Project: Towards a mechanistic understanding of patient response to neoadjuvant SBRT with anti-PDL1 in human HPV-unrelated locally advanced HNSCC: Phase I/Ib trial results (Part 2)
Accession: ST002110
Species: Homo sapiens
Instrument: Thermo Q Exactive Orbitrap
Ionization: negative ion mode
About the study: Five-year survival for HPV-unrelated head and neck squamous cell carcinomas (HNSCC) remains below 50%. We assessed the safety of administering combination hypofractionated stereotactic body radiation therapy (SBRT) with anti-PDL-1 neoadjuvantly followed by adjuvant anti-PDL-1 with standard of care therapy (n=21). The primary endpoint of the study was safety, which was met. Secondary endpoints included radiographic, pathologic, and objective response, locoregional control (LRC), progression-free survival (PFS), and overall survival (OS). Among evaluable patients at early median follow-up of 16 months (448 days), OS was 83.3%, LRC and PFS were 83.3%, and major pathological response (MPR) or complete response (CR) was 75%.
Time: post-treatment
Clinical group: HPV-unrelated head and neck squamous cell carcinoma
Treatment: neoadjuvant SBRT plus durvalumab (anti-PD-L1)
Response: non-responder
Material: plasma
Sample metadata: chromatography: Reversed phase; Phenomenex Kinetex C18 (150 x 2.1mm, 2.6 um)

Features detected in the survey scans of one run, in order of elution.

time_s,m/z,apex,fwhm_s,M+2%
46,427.018,2.6e4,4,-
46,600.934,2.5e4,2,-
46,362.949,2.4e4,3,-
46,616.907,2.4e4,2,-
46,468.932,2.4e4,2,-
46,496.964,2.3e4,2,-
46,495.006,2.3e4,3,-
46,478.975,2.2e4,2,-
46,614.950,2.0e4,2,-
46,628.965,1.8e4,2,-
46,284.916,1.5e4,2,-
46,698.908,1.4e4,2,-
46,302.969,1.6e5,3,-
46,248.997,1.6e5,3,-
46,234.981,1.5e5,3,-
46,113.021,1.5e5,5,-
46,263.012,9.9e4,3,-
46,384.972,7.6e4,2,-
46,382.956,7.5e4,2,-
46,264.934,7.1e4,4,-
46,346.974,7.0e4,3,-
46,332.958,6.8e4,2,-
46,414.961,6.2e4,2,-
46,318.943,6.0e4,3,-
46,370.956,5.5e4,2,-
46,400.946,5.3e4,3,-
46,250.955,5.1e4,3,-
46,450.943,4.8e4,2,-
46,396.972,4.6e4,3,-
46,264.971,4.5e4,3,-
46,466.917,4.0e4,2,-
46,518.931,4.0e4,2,-
46,398.930,3.9e4,3,-
46,534.904,3.8e4,2,-
46,428.976,3.7e4,2,-
46,548.920,3.7e4,2,-
46,466.975,3.7e4,2,-
46,532.947,3.4e4,2,-
46,196.946,3.0e4,4,-
46,328.984,3.0e4,2,-
46,562.935,3.0e4,3,-
46,292.940,2.9e4,3,-
46,412.946,2.9e4,2,-
46,438.944,2.8e4,2,-
46,482.948,2.7e4,2,-
46,504.915,2.6e4,2,-
46,452.960,2.5e4,2,-
46,306.955,2.5e4,2,-
46,602.893,2.5e4,2,-
46,430.936,2.4e4,3,-
46,308.915,2.2e4,2,-
46,348.932,2.1e4,2,-
46,130.956,2.1e4,5,-
46,506.873,2.0e4,2,-
47,220.965,1.3e5,4,-
47,288.953,1.0e5,3,-
47,368.940,8.0e4,3,-
47,246.981,6.0e4,5,-
47,314.969,5.5e4,3,-
47,384.915,4.4e4,3,-
47,386.930,4.0e4,3,-
47,436.928,3.8e4,3,-
47,278.924,3.1e4,3,-
47,356.941,2.9e4,2,-
47,171.001,2.9e4,6,-
47,520.889,2.8e4,2,-
47,196.983,2.5e4,3,-
47,189.016,2.3e4,3,-
47,372.914,2.1e4,2,-
47,490.900,1.5e4,2,-
47,344.958,1.4e4,2,-
47,286.937,1.7e5,3,-
47,300.953,1.0e5,4,-
47,354.925,8.4e4,3,-
47,370.899,4.9e4,3,-
47,187.097,4.8e4,3,-
47,142.995,4.4e4,6,-
47,304.927,4.2e4,3,-
47,452.902,3.9e4,3,-
47,330.943,3.9e4,3,-
47,236.939,3.6e4,4,-
47,262.955,3.3e4,5,-
47,422.912,3.2e4,2,-
47,438.886,2.9e4,2,-
47,210.936,2.9e4,3,-
47,344.896,2.6e4,3,-
47,408.933,2.5e4,2,-
47,424.907,2.3e4,2,-
47,290.924,2.1e4,3,-
47,386.873,1.8e4,2,-
47,360.870,1.8e4,2,-
47,270.900,1.8e4,3,-
47,400.888,1.4e4,2,-
48,302.911,8.6e4,3,-
48,248.939,8.2e4,4,-
48,316.927,6.9e4,4,-
48,326.930,5.9e4,3,-
48,276.908,4.9e4,3,-
48,342.904,4.6e4,3,-
48,340.945,4.2e4,3,-
48,356.919,3.1e4,3,-
48,410.891,3.0e4,2,-
48,292.882,2.8e4,3,-
48,118.929,2.7e4,5,-
48,392.902,2.7e4,2,-
48,394.917,2.6e4,3,-
48,318.885,2.4e4,3,-
48,408.875,2.4e4,2,-
48,146.982,2.2e4,4,-
48,332.901,1.7e4,2,-
48,354.961,1.7e4,2,-
48,358.878,1.6e4,2,-
48,476.862,1.5e4,2,-
48,332.875,1.5e4,2,-
48,250.910,1.4e4,4,-
48,306.898,1.3e4,2,-
48,398.846,1.2e4,2,-
48,406.917,1.2e4,2,-
48,304.907,1.1e4,2,-
48,258.942,1.7e5,3,-
48,208.920,1.1e5,4,-
48,274.916,1.0e5,3,-
48,128.979,7.7e4,4,-
48,71.012,7.3e4,9,-
48,272.958,6.1e4,3,-
48,324.914,5.1e4,3,-
48,224.895,5.0e4,4,-
48,340.888,4.7e4,3,-
48,168.951,4.5e4,6,-
48,248.913,4.2e4,3,-
48,142.948,4.0e4,4,-
48,182.967,3.8e4,5,-
48,210.918,3.4e4,3,-
48,250.898,3.4e4,4,-
48,288.932,3.3e4,4,-
48,264.888,2.9e4,3,-
48,290.890,2.7e4,3,-
48,364.906,2.5e4,2,-
48,144.953,2.4e4,5,-
48,380.881,2.0e4,3,-
48,330.859,1.9e4,3,-
48,354.904,1.9e4,3,-
48,338.930,1.9e4,4,-
48,278.904,1.9e4,4,-
48,314.885,1.8e4,3,-
48,422.891,1.7e4,2,-
48,226.892,1.7e4,4,-
48,448.868,1.4e4,2,-
48,236.922,1.3e4,2,-
48,96.921,1.2e4,7,-
48,144.945,1.2e4,3,-
49,92.927,1.2e5,6,-
49,94.924,8.2e4,6,-
49,362.892,1.7e4,3,-
49,356.862,1.7e4,3,-
49,206.928,1.7e5,4,-
49,204.970,1.5e5,4,-
49,272.901,9.7e4,4,-
49,256.927,9.3e4,4,-
49,100.963,7.3e4,9,-
49,150.961,7.3e4,3,-
49,118.950,6.5e4,5,-
49,262.872,5.9e4,4,-
49,296.919,5.5e4,4,-
49,294.904,5.3e4,3,-
49,286.890,4.8e4,3,-
49,220.918,4.7e4,4,-
49,270.942,4.6e4,4,-
49,144.974,4.5e4,4,-
49,222.936,4.3e4,5,-
49,312.893,4.3e4,4,-
49,230.947,4.2e4,4,-
49,186.938,3.1e4,5,-
49,288.875,3.0e4,4,-
49,198.892,2.9e4,7,-
49,222.902,2.8e4,3,-
49,368.836,2.6e4,3,-
49,310.935,2.5e4,4,-
49,400.868,2.5e4,3,-
49,238.910,2.5e4,5,-
49,366.844,2.3e4,3,-
49,352.862,2.3e4,3,-
49,160.948,2.2e4,4,-
49,176.983,2.2e4,13,-
49,156.964,2.1e4,8,-
49,378.865,2.1e4,3,-
49,200.889,2.0e4,5,-
49,232.944,1.7e4,4,-
49,192.949,1.7e4,3,-
49,88.976,1.7e4,4,-
49,226.931,1.6e4,4,-
49,176.974,1.6e4,3,-
49,176.043,1.5e4,6,-
49,184.949,1.5e4,4,-
49,197.053,1.5e4,11,-
49,202.952,1.5e4,3,-
49,328.867,1.4e4,3,-
49,288.887,1.4e4,3,-
49,254.859,1.4e4,4,-
49,216.863,1.3e4,5,-
